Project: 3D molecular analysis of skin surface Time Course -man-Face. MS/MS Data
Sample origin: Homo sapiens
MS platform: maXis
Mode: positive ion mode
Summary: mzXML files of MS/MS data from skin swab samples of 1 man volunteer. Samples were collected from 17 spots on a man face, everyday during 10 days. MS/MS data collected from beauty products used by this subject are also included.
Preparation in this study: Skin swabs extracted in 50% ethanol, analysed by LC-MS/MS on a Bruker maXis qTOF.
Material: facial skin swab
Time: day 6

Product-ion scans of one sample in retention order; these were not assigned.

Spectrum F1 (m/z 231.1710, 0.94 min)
97.993,21%
99.008,15%
116.072,22%
118.082,11%
132.098,19%
138.087,18%
169.122,24%
170.149,14%
183.109,22%
188.020,13%
194.114,30%
215.100,14%
223.113,27%
229.071,18%
229.156,100%
229.198,7%
231.173,61%

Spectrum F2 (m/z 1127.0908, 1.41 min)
146.059,23%
188.073,100%
188.963,18%
189.040,28%
189.075,68%
205.096,82%
206.098,44%
209.077,20%
221.028,21%
227.079,22%
321.922,18%
446.772,19%
680.827,19%
761.924,20%
800.483,24%
827.551,23%
862.009,23%
918.886,25%
921.998,80%
923.006,42%
943.994,29%
946.040,20%

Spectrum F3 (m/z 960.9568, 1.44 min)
205.099,94%
429.092,73%
480.519,100%
489.143,12%
598.839,71%
617.361,39%
636.903,31%
674.345,37%
733.786,55%
784.531,51%
828.662,53%
878.136,76%
907.980,65%
921.978,41%
943.898,59%
943.972,22%
947.510,24%
960.966,61%

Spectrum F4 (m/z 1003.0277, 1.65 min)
199.087,28%
227.088,25%
249.064,30%
307.099,18%
424.926,24%
448.802,22%
527.160,22%
625.722,15%
716.476,13%
740.498,29%
746.032,18%
793.084,27%
796.861,18%
822.669,6%
833.120,21%
862.132,17%
922.806,15%
943.983,100%
944.983,26%
945.979,24%

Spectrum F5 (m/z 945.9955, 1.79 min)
355.310,5%
384.831,7%
475.841,6%
572.408,9%
593.945,6%
680.801,6%
793.432,8%
817.785,7%
842.869,6%
881.153,5%
904.752,8%
909.914,8%
932.846,5%
943.991,100%
945.986,12%

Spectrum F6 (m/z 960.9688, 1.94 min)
209.112,80%
435.183,55%
499.934,51%
616.911,40%
683.353,45%
701.895,46%
704.661,45%
717.265,60%
739.275,40%
756.452,80%
757.646,71%
791.432,65%
795.468,100%
815.487,54%
823.960,71%
846.750,74%
916.300,38%
933.010,43%
945.967,48%
957.952,58%
959.008,81%
960.957,66%

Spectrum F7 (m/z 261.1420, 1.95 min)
104.052,13%
110.073,10%
120.080,12%
127.010,17%
131.052,11%
132.101,33%
144.079,11%
156.060,8%
171.132,12%
177.904,13%
188.071,12%
198.110,16%
213.088,15%
215.144,12%
219.943,13%
243.138,8%
244.118,26%
245.094,15%
254.061,12%
254.153,15%
259.168,8%
261.142,100%

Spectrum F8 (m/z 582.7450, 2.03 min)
110.073,21%
142.018,16%
151.083,19%
154.053,20%
181.887,20%
194.009,16%
195.089,17%
236.019,21%
329.252,14%
448.191,20%
469.467,17%
478.702,16%
480.218,15%
485.896,24%
488.968,17%
537.326,20%
552.729,14%
565.932,26%
566.495,34%
574.267,20%
581.203,18%
582.753,100%

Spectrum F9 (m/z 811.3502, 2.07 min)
110.072,100%
137.064,19%
167.097,19%
200.071,20%
210.118,20%
218.109,20%
265.123,24%
267.110,22%
285.129,24%
316.160,21%
325.112,21%
431.872,20%
695.598,20%
697.521,22%
716.684,26%
775.439,20%
807.408,25%
807.894,23%
808.019,24%
809.100,20%
809.236,21%
811.362,81%

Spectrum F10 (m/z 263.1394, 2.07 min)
99.946,34%
104.050,24%
115.056,32%
120.081,26%
121.085,30%
128.915,24%
132.098,47%
145.082,34%
146.057,29%
150.070,35%
166.087,24%
183.987,38%
199.967,30%
216.120,30%
233.968,24%
234.096,41%
244.121,60%
244.941,26%
245.088,36%
253.142,43%
261.139,86%
263.139,100%

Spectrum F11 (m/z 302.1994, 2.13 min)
138.824,54%
170.100,65%
183.081,62%
203.069,68%
209.097,68%
228.993,72%
229.053,38%
230.148,37%
240.121,72%
242.945,18%
246.154,100%
264.197,68%
278.095,51%
284.138,52%
285.293,58%
286.124,82%
287.142,55%
300.187,65%

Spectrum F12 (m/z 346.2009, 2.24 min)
80.011,50%
124.075,54%
141.101,49%
142.094,57%
153.054,39%
172.128,41%
176.099,37%
179.032,39%
187.116,44%
187.146,46%
201.127,100%
212.087,39%
215.094,47%
215.132,44%
218.088,52%
246.126,42%
276.273,41%
281.140,48%
297.140,54%
311.941,42%
323.188,45%
343.233,53%

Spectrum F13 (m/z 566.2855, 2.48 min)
130.045,18%
130.065,24%
142.063,19%
142.096,18%
166.095,23%
210.990,20%
211.108,35%
260.840,22%
297.139,20%
351.676,19%
404.228,19%
441.169,24%
463.706,21%
484.471,24%
521.373,23%
532.231,20%
547.095,23%
554.532,23%
559.779,21%
564.016,20%
564.778,19%
566.291,100%

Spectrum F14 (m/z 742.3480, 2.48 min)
75.905,30%
244.126,30%
301.112,31%
338.148,30%
340.840,34%
354.200,28%
382.254,33%
431.255,30%
531.299,31%
555.268,26%
625.727,28%
640.016,28%
650.877,34%
650.979,34%
685.947,36%
695.041,27%
698.335,30%
707.056,42%
713.416,34%
735.713,40%
740.585,30%
742.342,100%

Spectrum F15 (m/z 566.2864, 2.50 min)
115.081,28%
136.073,30%
347.230,35%
356.214,31%
358.705,30%
446.234,38%
450.232,30%
456.143,28%
496.247,29%
501.243,35%
503.925,28%
528.916,29%
536.459,38%
543.744,38%
547.142,30%
559.266,32%
563.255,48%
564.025,36%
564.332,36%
564.588,36%
564.663,39%
566.292,100%

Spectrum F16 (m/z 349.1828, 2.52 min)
152.012,9%
159.061,7%
166.090,11%
174.018,9%
185.123,8%
199.160,9%
199.194,9%
204.120,12%
211.068,9%
214.193,8%
227.172,11%
282.724,12%
299.698,9%
309.146,8%
315.201,16%
327.168,9%
331.125,8%
332.884,14%
340.106,8%
347.165,8%
347.197,9%
349.182,100%

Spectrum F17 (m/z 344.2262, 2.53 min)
116.068,77%
130.065,43%
166.085,47%
179.045,45%
187.110,65%
188.100,39%
199.188,41%
201.122,40%
212.113,40%
213.163,45%
215.101,100%
224.077,43%
227.097,47%
227.178,74%
229.117,38%
247.130,56%
251.160,46%
257.994,40%
285.162,41%
311.126,41%
335.165,44%
335.675,47%

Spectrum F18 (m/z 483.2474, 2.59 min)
121.087,43%
139.115,35%
148.065,36%
149.013,36%
192.103,37%
225.172,34%
243.128,39%
247.129,34%
274.101,33%
399.214,45%
399.655,43%
409.241,45%
414.760,33%
420.241,51%
431.962,45%
447.045,48%
452.897,43%
465.246,38%
469.877,42%
477.831,46%
480.257,73%
481.263,100%

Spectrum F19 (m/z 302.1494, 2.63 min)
123.042,30%
130.065,64%
132.083,52%
132.107,29%
138.054,27%
142.063,34%
143.125,45%
157.069,27%
159.091,93%
159.136,30%
171.112,83%
189.123,30%
205.096,42%
205.122,27%
228.187,30%
257.039,29%
269.791,37%
281.082,39%
281.217,30%
285.125,86%
286.124,32%
302.146,100%

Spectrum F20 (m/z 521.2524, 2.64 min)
120.082,21%
129.102,16%
159.066,16%
304.103,16%
337.095,16%
438.177,18%
441.717,18%
462.280,20%
462.875,19%
478.876,16%
480.487,22%
489.500,17%
496.815,18%
497.871,19%
508.937,16%
509.197,21%
517.621,17%
518.281,22%
518.611,16%
518.946,17%
519.602,21%
521.254,100%

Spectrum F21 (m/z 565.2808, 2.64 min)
102.056,11%
111.042,12%
131.048,11%
133.897,11%
136.080,10%
183.146,10%
196.074,11%
225.112,11%
269.127,10%
270.114,11%
271.165,10%
309.176,12%
360.226,14%
431.226,10%
517.431,13%
518.518,17%
519.103,11%
547.640,13%
561.400,12%
563.108,14%
563.293,12%
565.280,100%

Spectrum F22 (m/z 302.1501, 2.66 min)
117.063,31%
119.085,33%
130.065,40%
132.081,37%
142.061,40%
143.117,69%
144.083,37%
157.136,31%
159.089,31%
160.134,41%
171.110,63%
200.124,63%
202.978,37%
220.076,37%
233.077,33%
241.065,100%
259.100,36%
285.123,96%
286.128,37%
298.211,31%
300.129,32%
302.150,60%

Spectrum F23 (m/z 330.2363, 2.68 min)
169.115,8%
171.149,43%
173.128,20%
174.128,10%
183.113,8%
185.169,16%
197.123,9%
199.144,100%
199.171,8%
200.149,15%
201.125,22%
202.125,8%
207.136,8%
213.160,9%
219.131,9%
219.139,10%
231.169,11%
261.957,8%
269.095,8%
269.148,9%
280.190,9%
330.241,18%

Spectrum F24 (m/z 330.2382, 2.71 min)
86.123,30%
107.051,33%
111.084,28%
139.110,31%
165.083,32%
172.157,59%
177.029,31%
192.145,28%
193.084,34%
199.145,100%
200.141,35%
201.124,32%
202.131,52%
213.158,34%
216.158,40%
217.072,30%
219.138,28%
269.142,34%
270.127,30%
285.172,30%
328.228,34%
330.234,65%

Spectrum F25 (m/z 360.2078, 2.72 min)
95.068,43%
116.072,46%
128.114,36%
132.102,44%
200.144,45%
201.125,100%
203.122,41%
221.055,38%
225.124,38%
228.136,51%
229.119,76%
231.116,41%
231.173,39%
245.196,43%
246.146,47%
247.132,37%
283.163,41%
296.142,37%
299.866,39%
310.688,59%
350.703,35%
351.228,57%

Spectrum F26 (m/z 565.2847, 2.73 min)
120.086,14%
157.104,14%
171.166,16%
173.009,14%
231.121,14%
246.123,15%
337.146,14%
409.406,16%
440.225,22%
450.228,14%
467.881,15%
475.107,16%
492.084,16%
509.714,14%
514.009,17%
527.988,17%
544.292,16%
552.345,21%
554.316,21%
558.283,21%
561.796,15%
565.283,100%

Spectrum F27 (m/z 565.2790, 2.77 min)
165.058,8%
199.146,7%
243.088,7%
247.123,7%
267.166,7%
277.120,7%
298.208,7%
440.927,8%
461.408,7%
462.700,7%
480.777,8%
520.864,10%
526.247,7%
527.686,7%
531.933,10%
533.237,7%
544.761,7%
557.296,7%
562.304,10%
562.712,8%
563.332,8%
565.282,100%

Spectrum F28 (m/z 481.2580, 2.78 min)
120.080,9%
122.972,10%
140.070,9%
150.053,10%
151.042,8%
200.139,8%
261.114,12%
277.128,10%
279.171,19%
282.059,9%
343.163,8%
356.707,9%
388.130,9%
419.231,10%
426.709,9%
430.417,9%
436.234,11%
459.401,10%
462.756,12%
467.469,10%
478.846,11%
481.264,100%

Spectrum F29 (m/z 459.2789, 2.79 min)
107.877,40%
110.058,40%
115.088,49%
125.057,41%
133.083,42%
202.106,36%
241.069,100%
243.166,39%
309.178,33%
314.672,40%
327.132,42%
328.184,43%
341.156,38%
354.429,47%
367.199,53%
427.161,33%
440.179,35%
443.245,45%
457.164,41%
457.243,33%
457.284,38%
457.479,60%

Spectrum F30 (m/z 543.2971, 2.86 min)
136.076,30%
156.070,35%
177.112,28%
219.118,28%
223.113,28%
295.157,27%
305.168,29%
309.125,27%
313.071,27%
480.477,30%
489.492,30%
507.507,27%
508.304,27%
510.456,32%
514.019,27%
528.509,28%
533.288,40%
535.188,34%
537.922,34%
540.598,29%
541.283,38%
543.300,100%

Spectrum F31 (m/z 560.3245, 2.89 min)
255.137,16%
292.199,14%
300.108,16%
301.316,14%
313.148,15%
364.219,14%
397.287,15%
399.202,15%
415.267,15%
427.293,16%
451.720,15%
455.918,16%
456.202,18%
523.725,19%
528.793,14%
536.999,14%
543.306,100%
544.302,21%
557.330,22%
558.508,19%
558.800,15%
560.328,61%

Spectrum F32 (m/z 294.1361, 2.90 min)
93.070,26%
106.047,27%
111.078,25%
145.051,33%
152.931,23%
156.075,39%
165.073,29%
175.117,25%
185.093,25%
199.092,23%
199.194,29%
227.970,35%
230.172,25%
238.219,27%
240.161,37%
244.091,25%
246.173,24%
272.107,31%
277.128,36%
279.141,24%
279.228,23%
294.135,100%

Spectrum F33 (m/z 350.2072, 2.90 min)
89.932,20%
120.080,21%
123.044,21%
123.922,23%
143.993,22%
167.094,22%
185.128,100%
186.088,24%
188.105,23%
191.114,30%
192.123,20%
202.112,21%
217.101,26%
236.110,19%
249.157,21%
286.138,21%
316.155,22%
317.155,29%
332.180,26%
335.131,34%
347.672,24%
348.152,26%

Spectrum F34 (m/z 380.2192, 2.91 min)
122.903,75%
143.016,80%
170.050,71%
172.107,66%
188.149,71%
208.094,78%
221.126,74%
245.125,68%
247.126,66%
248.150,77%
293.194,66%
313.215,68%
321.176,68%
332.695,88%
346.215,72%
347.215,100%
349.187,68%
363.194,77%
364.865,100%
372.203,86%
374.654,86%
380.217,69%

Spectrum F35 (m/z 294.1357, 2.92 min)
104.996,28%
110.876,23%
118.950,29%
133.102,34%
175.094,34%
183.100,26%
188.072,28%
192.010,25%
202.109,22%
233.263,22%
254.140,27%
254.943,28%
255.264,30%
272.094,26%
272.932,38%
275.152,32%
287.159,25%
289.156,26%
291.227,32%
292.070,28%
292.107,26%
294.137,100%

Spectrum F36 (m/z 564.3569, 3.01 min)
217.107,18%
261.786,16%
269.202,23%
323.918,17%
387.244,20%
393.717,19%
397.196,18%
456.219,17%
459.274,29%
470.913,18%
505.181,18%
517.082,22%
534.534,20%
547.339,56%
548.322,34%
549.495,17%
555.704,17%
558.315,16%
561.518,18%
562.480,19%
562.523,21%
564.359,100%

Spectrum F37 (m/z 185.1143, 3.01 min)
78.105,27%
96.865,24%
142.958,23%
155.072,15%
162.003,18%
163.115,23%
164.963,19%
167.973,20%
185.112,100%

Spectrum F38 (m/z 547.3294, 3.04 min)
115.084,33%
120.049,38%
129.102,37%
154.164,32%
177.112,34%
222.121,31%
228.145,35%
249.126,34%
260.143,37%
356.665,32%
415.195,31%
419.940,37%
481.746,35%
491.766,35%
503.402,33%
533.007,33%
533.265,33%
535.271,39%
536.224,33%
544.814,33%
545.287,100%
547.328,76%

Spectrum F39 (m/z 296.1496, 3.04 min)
91.057,34%
115.048,30%
138.061,20%
142.849,27%
148.989,25%
164.917,35%
167.086,23%
172.815,35%
175.075,38%
176.096,38%
187.110,45%
235.124,32%
235.860,44%
239.232,35%
251.229,26%
255.220,38%
257.246,33%
275.251,30%
276.809,10%
281.147,21%
296.154,100%

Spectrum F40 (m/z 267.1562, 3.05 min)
107.043,8%
114.945,16%
120.082,17%
120.836,11%
155.087,17%
183.140,14%
192.145,12%
201.058,14%
204.843,17%
206.081,17%
229.218,12%
247.205,11%
249.122,18%
249.152,15%
249.224,17%
250.186,30%
251.122,13%
257.144,11%
264.942,9%
265.107,17%
265.145,18%
267.159,100%

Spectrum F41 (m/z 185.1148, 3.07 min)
125.987,16%
141.956,10%
145.929,14%
159.969,13%
163.115,15%
183.094,9%
185.115,100%

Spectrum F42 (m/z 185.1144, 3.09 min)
97.968,23%
113.968,23%
114.954,10%
131.086,7%
132.902,37%
156.964,18%
163.934,25%
165.083,30%
183.043,20%
185.111,100%

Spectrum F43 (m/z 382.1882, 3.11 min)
121.024,5%
148.184,5%
186.164,4%
208.094,4%
210.120,6%
220.135,5%
232.076,4%
233.156,5%
242.115,5%
255.144,5%
274.146,5%
283.012,5%
287.142,5%
299.212,5%
305.149,5%
305.260,5%
311.181,4%
362.208,6%
371.191,8%
379.741,6%
380.208,5%
382.189,100%

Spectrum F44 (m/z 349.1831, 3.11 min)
133.088,77%
138.068,70%
143.004,66%
144.077,73%
171.142,72%
175.094,63%
208.094,72%
216.120,73%
218.109,72%
224.930,62%
225.136,75%
228.106,73%
239.135,63%
241.076,63%
243.150,76%
303.139,66%
309.153,68%
318.670,70%
326.155,75%
327.139,63%
331.172,66%
335.139,100%

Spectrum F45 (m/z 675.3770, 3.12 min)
111.048,34%
136.075,29%
151.039,28%
193.029,25%
217.096,25%
221.152,28%
243.122,33%
245.134,26%
265.175,28%
320.164,26%
353.227,27%
355.160,25%
383.138,26%
448.199,34%
481.272,37%
516.258,27%
594.769,25%
596.086,28%
623.101,28%
665.927,41%
673.662,31%
675.386,100%

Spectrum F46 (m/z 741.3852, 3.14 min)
124.080,4%
159.081,4%
341.138,5%
406.207,4%
418.949,4%
420.311,4%
450.984,4%
640.263,4%
679.301,4%
685.063,5%
689.109,4%
700.704,6%
710.081,5%
711.620,5%
716.572,4%
737.701,4%
738.360,4%
738.631,4%
738.739,5%
739.146,7%
739.334,4%
741.384,100%

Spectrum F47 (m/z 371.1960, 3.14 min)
110.085,38%
120.081,43%
121.065,44%
188.100,43%
208.100,54%
214.114,38%
230.111,100%
259.146,42%
274.146,46%
295.204,44%
305.145,39%
338.661,40%
340.168,42%
348.195,40%
349.176,40%
351.191,50%
353.219,38%
355.126,39%
356.226,40%
360.789,47%
363.163,38%
369.233,40%

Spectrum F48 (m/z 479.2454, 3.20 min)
175.120,9%
192.062,11%
211.078,13%
221.129,12%
241.143,13%
244.142,9%
245.187,9%
373.168,9%
379.183,15%
387.220,9%
392.439,14%
395.219,9%
404.696,9%
421.826,12%
448.254,9%
464.570,14%
468.756,9%
469.100,9%
472.010,9%
477.066,11%
477.226,12%
479.245,100%

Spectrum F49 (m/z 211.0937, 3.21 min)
92.114,37%
115.882,33%
121.096,24%
151.112,30%
153.086,47%
165.124,36%
173.011,43%
175.070,13%
191.177,37%
199.090,40%
211.097,100%

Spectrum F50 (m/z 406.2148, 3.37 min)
102.056,12%
134.089,13%
175.102,16%
177.112,14%
194.128,12%
201.108,12%
216.147,14%
217.105,14%
217.140,10%
245.115,12%
255.137,11%
261.162,11%
295.228,12%
306.109,11%
314.227,11%
371.201,11%
373.711,12%
386.190,37%
391.173,16%
404.196,10%
404.711,19%
406.217,100%

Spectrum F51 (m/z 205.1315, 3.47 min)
90.938,10%
97.071,9%
118.940,9%
121.100,10%
123.894,11%
127.848,10%
128.946,6%
157.976,11%
178.056,11%
178.123,34%
179.109,10%
179.128,9%
199.798,5%
205.131,100%

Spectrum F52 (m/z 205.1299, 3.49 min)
86.943,23%
91.055,25%
105.069,8%
135.051,14%
143.936,20%
157.908,24%
178.117,59%
179.125,13%
189.064,15%
205.133,100%

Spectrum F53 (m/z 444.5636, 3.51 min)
131.073,63%
136.043,87%
160.129,72%
199.149,79%
217.110,68%
221.161,70%
233.077,68%
254.149,72%
300.856,65%
306.158,79%
341.160,63%
352.169,68%
365.876,72%
388.886,75%
394.207,66%
403.296,65%
426.819,75%
429.901,100%
438.241,63%
441.211,63%
441.960,90%
442.898,65%

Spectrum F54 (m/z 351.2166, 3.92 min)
88.984,25%
104.050,25%
109.991,25%
146.057,22%
184.084,29%
193.167,22%
211.134,28%
239.064,21%
239.132,22%
241.056,18%
259.206,23%
283.152,22%
291.169,18%
295.139,23%
305.169,19%
308.073,27%
320.114,29%
334.229,18%
342.805,28%
349.192,32%
349.230,23%
351.212,100%

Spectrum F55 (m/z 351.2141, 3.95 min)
113.058,18%
161.128,24%
165.157,25%
168.117,25%
215.100,23%
225.008,22%
233.068,19%
235.071,17%
239.135,15%
263.059,15%
273.109,18%
283.146,21%
298.726,22%
304.189,16%
312.293,23%
313.225,19%
326.980,22%
331.175,20%
348.131,16%
348.217,19%
349.196,43%
351.211,100%

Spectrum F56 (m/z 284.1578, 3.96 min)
85.957,44%
89.987,53%
168.112,26%
176.215,33%
200.155,46%
204.082,47%
205.167,44%
229.207,24%
243.234,28%
265.181,31%
265.249,29%
266.187,35%
284.156,100%

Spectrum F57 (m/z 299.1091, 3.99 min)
99.989,13%
129.098,12%
133.104,12%
142.044,12%
149.132,12%
162.140,12%
172.047,10%
174.121,13%
189.133,16%
210.077,11%
217.093,14%
234.227,12%
239.243,12%
257.099,11%
257.250,16%
258.259,10%
260.162,12%
280.136,11%
283.166,10%
297.164,16%
297.201,14%
299.108,100%

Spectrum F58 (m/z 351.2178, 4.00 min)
134.922,66%
135.051,98%
139.054,52%
147.117,93%
151.056,57%
176.022,62%
190.067,69%
219.035,55%
238.111,84%
253.100,66%
271.273,62%
281.260,100%
292.825,45%
307.936,59%
331.114,78%
331.194,50%
333.204,67%
334.185,76%
335.234,86%
336.222,78%
349.187,83%
349.199,97%

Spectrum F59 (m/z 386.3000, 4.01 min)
93.066,32%
160.131,50%
161.139,32%
199.106,29%
199.179,100%
200.186,56%
218.270,40%
227.175,73%
228.175,24%
243.116,26%
251.065,29%
273.216,77%
322.208,23%
340.269,33%
341.053,21%
341.263,27%
365.230,27%
367.054,23%
368.233,22%
383.201,25%
384.210,26%
386.301,22%

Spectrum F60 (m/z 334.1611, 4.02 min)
121.087,11%
137.059,13%
169.076,12%
199.070,11%
233.117,11%
245.050,4%
246.067,14%
251.169,14%
259.171,12%
315.152,8%
317.187,15%
318.844,6%
332.216,12%
334.164,100%
